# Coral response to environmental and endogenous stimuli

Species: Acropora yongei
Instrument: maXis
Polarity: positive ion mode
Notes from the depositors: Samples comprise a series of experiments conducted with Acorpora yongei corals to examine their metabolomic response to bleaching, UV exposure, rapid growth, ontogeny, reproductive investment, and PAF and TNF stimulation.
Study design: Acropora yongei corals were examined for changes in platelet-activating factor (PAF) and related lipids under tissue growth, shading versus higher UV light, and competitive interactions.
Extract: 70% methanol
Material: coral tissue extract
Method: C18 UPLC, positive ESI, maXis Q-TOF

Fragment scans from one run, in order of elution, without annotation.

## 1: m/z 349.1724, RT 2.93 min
(203.108,100)
(220.932,80)
(232.934,68)
(240.908,67)
(256.887,84)
(259.907,68)
(282.162,83)
(309.858,67)
(310.892,66)
(346.243,92)

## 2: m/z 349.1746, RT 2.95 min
(102.059,73)
(136.074,100)
(139.093,69)
(155.117,61)
(203.116,63)
(246.931,64)
(251.837,82)
(257.081,71)
(270.914,63)
(300.927,82)

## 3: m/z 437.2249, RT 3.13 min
(121.080,88)
(129.102,85)
(192.117,76)
(213.092,79)
(243.211,89)
(256.176,92)
(272.294,80)
(306.960,77)
(368.126,76)
(375.078,100)

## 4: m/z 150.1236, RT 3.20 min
(92.904,7)
(97.990,7)
(117.056,6)
(118.062,12)
(120.080,18)
(134.098,55)
(135.105,100)
(135.130,8)
(136.111,13)
(150.127,21)

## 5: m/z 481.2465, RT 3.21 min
(129.110,89)
(144.070,75)
(186.153,80)
(252.133,75)
(301.887,100)
(337.128,71)
(337.375,76)
(385.201,77)
(389.179,77)
(403.853,81)

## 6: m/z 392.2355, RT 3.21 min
(97.067,81)
(129.103,82)
(157.132,98)
(172.108,84)
(267.768,81)
(294.901,92)
(298.680,86)
(318.183,86)
(343.713,100)
(344.218,84)

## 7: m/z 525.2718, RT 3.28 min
(107.971,64)
(201.119,66)
(243.078,63)
(254.065,71)
(259.035,71)
(349.878,70)
(353.086,64)
(429.728,71)
(515.946,100)
(516.276,71)

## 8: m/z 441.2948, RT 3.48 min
(116.071,79)
(133.080,20)
(163.069,18)
(185.166,100)
(186.168,17)
(199.177,27)
(213.104,17)
(213.161,84)
(214.161,38)
(229.154,44)

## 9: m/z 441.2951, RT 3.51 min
(116.071,36)
(117.073,13)
(121.065,8)
(185.165,100)
(186.169,11)
(209.082,15)
(213.161,65)
(229.156,27)
(235.078,8)
(300.938,8)

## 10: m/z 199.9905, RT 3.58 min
(96.937,25)
(120.958,26)
(123.949,34)
(139.955,34)
(140.959,44)
(150.958,30)
(156.962,100)
(158.970,47)
(174.970,34)
(176.980,73)

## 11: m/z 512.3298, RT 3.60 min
(116.068,36)
(143.117,51)
(171.113,98)
(199.181,26)
(229.158,37)
(240.179,17)
(284.197,100)
(345.188,18)
(372.673,18)
(386.842,16)

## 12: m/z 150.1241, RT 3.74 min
(105.056,6)
(107.071,5)
(116.930,11)
(118.064,7)
(120.079,21)
(121.086,10)
(134.097,39)
(135.104,100)
(136.107,14)
(148.119,6)

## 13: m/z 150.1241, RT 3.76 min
(90.899,8)
(103.054,9)
(106.066,13)
(107.073,8)
(108.074,8)
(120.081,24)
(134.097,68)
(134.951,8)
(135.105,100)
(136.108,8)

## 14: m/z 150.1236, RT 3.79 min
(91.055,6)
(104.049,5)
(119.072,6)
(120.081,27)
(133.092,5)
(134.096,52)
(134.937,6)
(135.104,100)
(136.111,12)
(140.953,6)

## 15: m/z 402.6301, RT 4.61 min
(123.037,20)
(127.033,100)
(145.089,18)
(158.113,18)
(315.138,22)
(327.088,21)
(355.393,19)
(356.926,21)
(361.130,18)
(393.652,18)

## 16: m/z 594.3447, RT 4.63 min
(104.108,38)
(132.100,27)
(181.087,14)
(194.078,14)
(498.315,15)
(558.344,40)
(559.344,19)
(560.349,13)
(576.350,100)
(577.361,42)

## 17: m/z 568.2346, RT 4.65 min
(107.969,17)
(136.049,19)
(174.025,17)
(223.087,31)
(277.178,100)
(351.217,34)
(352.225,23)
(354.078,18)
(383.248,25)
(447.314,18)

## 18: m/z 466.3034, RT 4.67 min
(158.078,29)
(159.117,23)
(209.137,30)
(213.164,36)
(227.185,24)
(239.176,18)
(319.239,55)
(337.251,100)
(412.285,69)
(413.287,24)

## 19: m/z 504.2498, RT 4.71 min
(97.120,72)
(140.144,60)
(219.104,61)
(227.127,76)
(236.141,69)
(271.222,67)
(331.074,61)
(405.111,89)
(414.190,77)
(486.255,100)

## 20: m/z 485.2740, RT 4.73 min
(105.075,45)
(196.102,48)
(227.139,56)
(272.939,45)
(337.250,51)
(412.287,100)
(430.292,52)
(440.877,45)
(470.291,66)
(483.256,66)

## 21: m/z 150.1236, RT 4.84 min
(90.975,5)
(91.055,5)
(118.067,5)
(119.070,6)
(120.079,35)
(133.084,6)
(134.097,62)
(135.104,100)
(136.108,13)
(150.127,20)

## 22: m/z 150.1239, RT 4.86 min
(91.053,8)
(95.075,4)
(117.068,6)
(118.066,4)
(120.081,31)
(122.095,4)
(134.097,68)
(135.105,100)
(136.107,17)
(150.128,11)

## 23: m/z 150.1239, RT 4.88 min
(74.882,4)
(106.067,4)
(115.053,4)
(118.078,4)
(120.081,21)
(121.084,10)
(134.097,44)
(135.105,100)
(136.108,17)
(146.093,5)

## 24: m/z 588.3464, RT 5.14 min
(104.107,31)
(175.148,18)
(184.075,100)
(195.066,17)
(299.076,18)
(331.268,27)
(396.830,17)
(402.895,17)
(405.303,26)
(461.226,20)

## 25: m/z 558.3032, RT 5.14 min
(107.967,16)
(184.075,100)
(289.138,16)
(306.114,19)
(335.175,17)
(339.257,17)
(347.181,16)
(415.897,17)
(446.797,16)
(489.092,17)

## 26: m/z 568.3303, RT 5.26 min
(104.108,17)
(168.106,8)
(178.107,8)
(252.144,7)
(365.155,8)
(375.873,7)
(441.175,9)
(442.244,100)
(443.247,27)
(492.103,7)

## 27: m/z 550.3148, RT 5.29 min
(104.105,80)
(132.103,74)
(141.059,74)
(193.075,80)
(289.216,70)
(312.836,87)
(380.203,76)
(414.850,100)
(433.275,71)
(548.372,74)

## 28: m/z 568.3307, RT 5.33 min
(104.106,20)
(132.104,19)
(234.154,13)
(307.156,13)
(412.236,14)
(424.238,13)
(442.241,100)
(443.247,47)
(443.282,16)
(550.336,19)

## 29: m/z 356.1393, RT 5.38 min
(147.031,59)
(156.038,60)
(170.997,29)
(185.093,28)
(194.097,35)
(219.018,33)
(228.058,70)
(275.126,100)
(293.053,54)
(313.143,34)

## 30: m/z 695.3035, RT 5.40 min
(177.097,68)
(196.099,70)
(349.156,71)
(411.945,88)
(485.393,75)
(545.278,75)
(657.258,85)
(685.218,74)
(691.413,90)
(693.352,100)

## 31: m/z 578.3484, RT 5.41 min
(104.107,59)
(125.001,35)
(132.103,87)
(184.073,100)
(292.127,43)
(364.888,37)
(367.226,43)
(442.332,38)
(560.363,79)
(576.354,36)

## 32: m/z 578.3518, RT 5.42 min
(104.108,81)
(105.111,17)
(132.102,34)
(184.076,45)
(293.157,22)
(410.178,18)
(560.356,100)
(561.352,19)
(575.304,18)
(576.358,25)

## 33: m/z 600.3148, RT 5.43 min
(124.997,17)
(175.954,15)
(181.084,16)
(184.074,100)
(185.081,16)
(260.141,17)
(275.126,15)
(293.053,16)
(307.187,27)
(525.250,14)

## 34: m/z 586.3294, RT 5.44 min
(125.097,18)
(161.132,19)
(184.073,100)
(224.075,20)
(227.178,22)
(353.161,19)
(356.155,19)
(401.274,33)
(529.175,21)
(550.336,19)

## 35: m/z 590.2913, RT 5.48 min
(173.021,11)
(175.148,11)
(184.075,32)
(331.263,19)
(349.273,12)
(387.288,13)
(405.301,100)
(406.302,19)
(468.256,29)
(503.283,12)

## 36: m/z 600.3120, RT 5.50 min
(104.104,33)
(113.016,18)
(124.999,23)
(147.112,18)
(182.008,21)
(184.074,100)
(311.183,23)
(474.218,69)
(522.789,21)
(542.200,20)

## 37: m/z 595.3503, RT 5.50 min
(104.109,12)
(132.102,15)
(267.120,9)
(278.942,9)
(346.191,9)
(365.915,10)
(468.260,100)
(469.268,39)
(470.260,15)
(595.355,9)

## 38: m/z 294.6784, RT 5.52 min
(101.950,11)
(121.104,32)
(123.075,10)
(124.998,13)
(179.144,21)
(184.075,100)
(187.012,12)
(201.169,11)
(214.909,11)
(251.906,11)

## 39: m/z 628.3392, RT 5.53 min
(104.110,27)
(146.982,33)
(184.072,36)
(211.209,100)
(285.243,85)
(427.277,42)
(445.294,49)
(477.819,29)
(569.277,73)
(570.291,23)

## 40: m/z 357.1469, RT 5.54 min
(131.001,23)
(147.034,33)
(156.037,28)
(195.103,31)
(219.051,44)
(228.061,38)
(276.132,100)
(293.055,59)
(311.065,37)
(315.167,18)

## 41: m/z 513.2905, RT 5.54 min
(105.072,47)
(109.102,37)
(161.134,37)
(175.150,39)
(184.072,100)
(185.132,48)
(231.179,39)
(241.195,60)
(259.206,59)
(352.254,38)

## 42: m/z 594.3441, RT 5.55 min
(104.106,17)
(132.104,8)
(176.092,8)
(306.157,10)
(347.189,8)
(446.023,6)
(468.259,100)
(469.258,37)
(470.272,7)
(504.276,6)

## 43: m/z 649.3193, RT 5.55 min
(136.079,78)
(182.132,85)
(203.068,81)
(217.205,100)
(291.175,89)
(365.116,76)
(404.935,85)
(503.276,71)
(504.277,76)
(518.757,71)

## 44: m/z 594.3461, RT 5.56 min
(104.106,16)
(132.104,14)
(178.113,10)
(184.080,17)
(186.022,11)
(332.265,11)
(468.259,100)
(469.264,44)
(470.264,19)
(504.283,14)

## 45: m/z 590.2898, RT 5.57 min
(104.105,25)
(175.153,25)
(184.075,97)
(331.262,30)
(405.303,100)
(468.262,24)
(485.268,58)
(503.283,33)
(504.286,22)
(588.370,45)

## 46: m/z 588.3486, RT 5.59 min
(104.106,35)
(131.090,10)
(184.074,100)
(185.074,12)
(349.272,10)
(387.289,8)
(405.300,11)
(485.260,9)
(503.264,10)
(570.353,12)

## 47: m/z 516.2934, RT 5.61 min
(104.106,30)
(105.111,11)
(132.988,12)
(175.121,12)
(184.074,100)
(231.091,13)
(291.161,10)
(317.658,11)
(364.925,11)
(447.237,11)

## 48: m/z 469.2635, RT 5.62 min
(178.099,17)
(184.072,100)
(255.138,15)
(259.113,20)
(266.921,17)
(279.158,16)
(283.118,16)
(283.966,23)
(331.153,17)
(376.864,16)

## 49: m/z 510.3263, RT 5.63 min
(104.107,100)
(105.109,25)
(132.102,55)
(178.110,31)
(222.116,12)
(297.138,12)
(309.161,13)
(328.014,12)
(376.123,12)
(389.427,13)

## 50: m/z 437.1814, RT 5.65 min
(99.042,43)
(112.993,45)
(135.115,44)
(141.088,44)
(211.136,47)
(236.989,44)
(303.122,100)
(319.097,50)
(391.232,47)
(435.233,47)

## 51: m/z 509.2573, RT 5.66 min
(104.108,100)
(105.110,39)
(178.104,71)
(233.086,38)
(252.150,38)
(263.132,47)
(295.145,42)
(388.898,42)
(389.263,42)
(447.243,42)

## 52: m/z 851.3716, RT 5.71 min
(195.144,11)
(310.163,11)
(376.259,9)
(435.314,9)
(437.194,100)
(438.200,39)
(439.199,11)
(483.229,9)
(549.222,10)
(742.750,9)

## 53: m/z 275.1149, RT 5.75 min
(101.006,24)
(119.085,26)
(131.000,100)
(132.003,23)
(134.939,28)
(147.032,48)
(156.035,26)
(157.036,24)
(172.061,24)
(192.951,23)

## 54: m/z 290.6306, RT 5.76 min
(112.990,29)
(125.000,81)
(162.949,60)
(166.063,24)
(180.958,73)
(181.029,76)
(184.075,100)
(205.053,29)
(210.969,24)
(240.104,45)

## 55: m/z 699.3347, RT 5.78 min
(243.979,70)
(269.206,74)
(275.122,99)
(314.108,89)
(354.134,71)
(484.131,72)
(530.272,100)
(533.277,85)
(572.455,77)
(633.102,72)

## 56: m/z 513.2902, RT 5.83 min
(117.069,46)
(147.117,45)
(149.133,50)
(159.115,50)
(161.131,42)
(171.116,47)
(175.148,73)
(241.194,66)
(259.207,100)
(511.285,93)

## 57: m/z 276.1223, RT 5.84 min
(99.988,33)
(105.074,29)
(131.001,81)
(147.029,29)
(149.013,29)
(156.036,100)
(158.999,29)
(184.072,40)
(194.994,29)
(217.040,25)

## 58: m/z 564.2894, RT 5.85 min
(104.107,61)
(146.984,46)
(212.146,15)
(233.123,16)
(278.181,15)
(349.897,16)
(359.253,17)
(462.206,15)
(505.233,100)
(506.235,36)

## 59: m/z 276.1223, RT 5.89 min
(97.028,31)
(107.081,19)
(112.990,22)
(131.003,100)
(147.031,32)
(149.013,25)
(156.036,55)
(158.996,29)
(191.025,23)
(195.105,27)

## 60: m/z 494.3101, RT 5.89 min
(97.030,14)
(104.107,51)
(184.075,100)
(334.251,13)
(348.866,14)
(384.710,15)
(389.268,15)
(406.262,14)
(434.332,14)
(494.315,20)

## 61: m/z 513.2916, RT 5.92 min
(133.101,31)
(161.131,23)
(163.113,49)
(163.147,30)
(173.133,32)
(228.058,21)
(241.197,36)
(259.207,42)
(260.215,37)
(511.290,100)

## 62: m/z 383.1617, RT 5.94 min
(98.978,24)
(156.039,32)
(158.996,24)
(191.039,20)
(201.004,22)
(228.056,48)
(237.068,21)
(293.055,24)
(302.147,100)
(367.190,21)

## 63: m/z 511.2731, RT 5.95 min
(104.108,100)
(118.075,23)
(132.102,49)
(220.098,28)
(242.132,26)
(243.208,24)
(252.143,24)
(274.921,24)
(383.134,30)
(447.112,25)

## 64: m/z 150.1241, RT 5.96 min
(91.055,5)
(94.067,5)
(115.055,5)
(120.082,20)
(121.086,6)
(122.094,5)
(134.097,46)
(135.105,100)
(136.107,18)
(150.127,22)

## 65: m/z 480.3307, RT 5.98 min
(104.108,93)
(105.111,17)
(167.984,22)
(181.078,18)
(184.075,100)
(185.077,33)
(301.176,22)
(309.244,19)
(310.247,22)
(331.165,17)

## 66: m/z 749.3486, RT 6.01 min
(235.136,78)
(254.135,96)
(327.081,100)
(369.174,74)
(422.972,96)
(471.943,74)
(520.313,74)
(604.822,76)
(635.533,88)
(652.309,79)

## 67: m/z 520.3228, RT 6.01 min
(121.103,10)
(179.065,9)
(184.074,100)
(197.081,10)
(207.144,10)
(242.969,9)
(249.106,9)
(281.918,9)
(307.149,10)
(365.193,10)

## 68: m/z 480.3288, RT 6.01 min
(104.108,100)
(149.133,22)
(184.075,39)
(227.058,20)
(237.111,28)
(293.135,20)
(304.855,20)
(309.238,26)
(310.261,20)
(431.274,23)

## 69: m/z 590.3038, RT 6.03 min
(146.982,61)
(161.131,6)
(385.274,41)
(386.275,11)
(405.300,19)
(407.256,44)
(408.263,13)
(409.263,6)
(531.247,100)
(532.253,25)

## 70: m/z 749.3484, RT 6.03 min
(104.106,85)
(255.117,100)
(392.217,86)
(463.233,94)
(464.249,95)
(488.302,100)
(491.701,77)
(528.800,76)
(571.199,74)
(585.081,77)

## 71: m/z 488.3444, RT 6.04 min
(104.110,92)
(132.101,100)
(221.112,45)
(235.104,41)
(236.154,37)
(279.887,34)
(295.111,32)
(372.147,33)
(389.888,33)
(437.016,34)

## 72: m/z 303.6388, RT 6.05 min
(104.105,29)
(107.967,29)
(112.988,66)
(125.006,31)
(170.026,30)
(184.073,77)
(212.237,100)
(213.241,32)
(240.030,34)
(240.099,81)

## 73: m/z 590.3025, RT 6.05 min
(146.983,65)
(184.075,51)
(240.143,18)
(385.276,46)
(386.293,20)
(405.298,55)
(407.254,63)
(408.265,20)
(531.246,100)
(532.258,23)

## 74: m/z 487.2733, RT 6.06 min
(104.103,100)
(131.056,41)
(186.048,39)
(236.154,60)
(265.066,40)
(320.122,38)
(348.881,41)
(349.949,39)
(375.144,38)
(427.207,49)

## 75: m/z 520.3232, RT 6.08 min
(104.105,33)
(119.085,15)
(184.073,100)
(185.077,13)
(211.150,10)
(258.114,11)
(348.231,11)
(393.160,11)
(411.699,10)
(502.316,11)

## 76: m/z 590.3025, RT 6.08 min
(104.107,39)
(146.982,28)
(184.075,23)
(190.070,6)
(385.272,11)
(405.307,8)
(408.258,7)
(531.247,100)
(532.257,31)
(533.253,12)

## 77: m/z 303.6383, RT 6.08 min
(104.106,100)
(118.921,47)
(136.933,41)
(162.944,57)
(181.027,87)
(184.075,94)
(192.959,50)
(208.007,36)
(212.239,100)
(240.097,63)

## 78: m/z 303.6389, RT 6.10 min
(91.055,38)
(104.107,50)
(112.992,36)
(125.003,27)
(133.066,24)
(162.947,33)
(180.957,29)
(184.076,100)
(192.959,26)
(240.103,29)

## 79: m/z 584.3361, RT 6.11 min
(304.152,7)
(367.193,8)
(385.275,8)
(453.294,8)
(481.261,9)
(525.282,100)
(526.292,37)
(527.290,14)
(531.246,7)
(562.376,10)

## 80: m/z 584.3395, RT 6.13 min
(158.998,15)
(164.110,17)
(184.073,34)
(235.096,20)
(277.170,16)
(481.240,28)
(513.309,18)
(514.307,15)
(525.279,100)
(526.286,26)

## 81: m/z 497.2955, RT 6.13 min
(96.089,5)
(100.994,5)
(125.000,18)
(127.041,6)
(184.074,100)
(185.074,9)
(236.150,15)
(243.230,5)
(384.066,5)
(495.234,5)

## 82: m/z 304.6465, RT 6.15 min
(124.998,36)
(136.931,23)
(154.945,24)
(162.945,32)
(166.065,38)
(181.025,41)
(182.027,31)
(184.075,100)
(240.100,53)
(241.096,44)

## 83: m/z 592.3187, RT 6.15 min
(104.109,8)
(146.982,100)
(295.155,5)
(387.289,39)
(388.295,7)
(407.265,9)
(409.269,22)
(410.272,8)
(533.261,70)
(534.267,19)

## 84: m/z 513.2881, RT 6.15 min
(99.041,72)
(132.095,87)
(184.072,88)
(191.142,97)
(226.964,75)
(245.114,100)
(269.141,80)
(335.266,72)
(422.772,76)
(443.844,73)

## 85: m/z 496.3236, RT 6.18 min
(123.082,20)
(125.001,24)
(163.071,21)
(184.072,100)
(185.081,28)
(207.104,20)
(343.132,21)
(358.876,22)
(375.047,22)
(419.187,19)

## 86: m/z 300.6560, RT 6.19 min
(104.105,100)
(105.070,43)
(124.999,63)
(132.098,55)
(143.000,56)
(145.102,39)
(210.056,32)
(219.133,34)
(234.141,44)
(276.117,40)

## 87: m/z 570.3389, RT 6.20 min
(104.108,13)
(125.002,7)
(145.099,11)
(146.982,13)
(184.074,100)
(185.075,10)
(186.015,7)
(363.289,9)
(387.295,12)
(509.262,12)

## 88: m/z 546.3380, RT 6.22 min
(121.103,18)
(122.070,15)
(175.040,18)
(184.076,100)
(186.078,21)
(237.114,17)
(238.917,20)
(391.205,23)
(446.755,14)
(466.778,14)

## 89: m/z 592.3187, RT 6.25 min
(104.109,57)
(123.047,21)
(216.977,22)
(297.283,19)
(386.297,21)
(422.081,24)
(447.235,22)
(507.248,24)
(533.267,100)
(534.270,64)

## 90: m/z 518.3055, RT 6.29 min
(104.110,47)
(140.139,19)
(146.983,24)
(236.150,25)
(313.272,34)
(417.297,19)
(433.290,88)
(459.249,100)
(460.251,33)
(474.251,20)

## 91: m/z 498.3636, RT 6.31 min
(104.108,26)
(144.101,10)
(162.116,6)
(184.075,58)
(185.076,10)
(236.150,100)
(237.154,16)
(238.147,7)
(480.369,15)
(481.370,7)

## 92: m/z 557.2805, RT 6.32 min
(109.100,8)
(123.117,15)
(221.228,8)
(239.239,75)
(240.243,13)
(257.244,8)
(313.274,100)
(314.276,37)
(315.285,13)
(555.320,8)

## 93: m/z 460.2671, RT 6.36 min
(120.968,16)
(145.997,11)
(176.992,56)
(195.003,6)
(266.284,6)
(337.271,7)
(338.271,5)
(399.229,17)
(417.238,100)
(418.242,10)

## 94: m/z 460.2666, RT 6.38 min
(120.967,12)
(145.998,14)
(176.993,69)
(195.004,16)
(267.286,6)
(337.274,19)
(399.226,10)
(417.237,100)
(418.241,32)
(419.235,7)

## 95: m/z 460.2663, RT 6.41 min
(120.966,12)
(136.930,9)
(145.998,15)
(176.992,63)
(195.002,14)
(285.303,6)
(337.278,16)
(338.271,7)
(417.238,100)
(418.242,25)

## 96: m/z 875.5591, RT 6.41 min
(123.940,14)
(369.220,18)
(395.250,14)
(400.239,16)
(438.298,100)
(439.235,15)
(439.299,29)
(440.295,15)
(511.931,15)
(583.282,16)

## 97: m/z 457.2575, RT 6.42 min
(145.997,13)
(176.996,6)
(195.004,9)
(210.085,6)
(258.014,5)
(321.184,6)
(333.166,6)
(399.231,11)
(417.238,100)
(418.251,5)

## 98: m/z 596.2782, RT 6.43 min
(120.969,19)
(146.983,51)
(207.999,100)
(282.986,12)
(389.307,55)
(390.312,19)
(412.292,12)
(509.263,25)
(535.276,47)
(536.286,13)

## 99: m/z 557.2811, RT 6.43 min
(111.116,21)
(127.043,11)
(165.163,13)
(239.238,50)
(240.244,17)
(257.245,14)
(313.275,100)
(314.277,14)
(331.286,22)
(387.290,18)

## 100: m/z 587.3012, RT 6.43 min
(124.081,81)
(184.069,80)
(227.061,48)
(237.102,48)
(249.106,52)
(361.267,49)
(389.307,100)
(401.270,50)
(504.354,58)
(585.369,60)
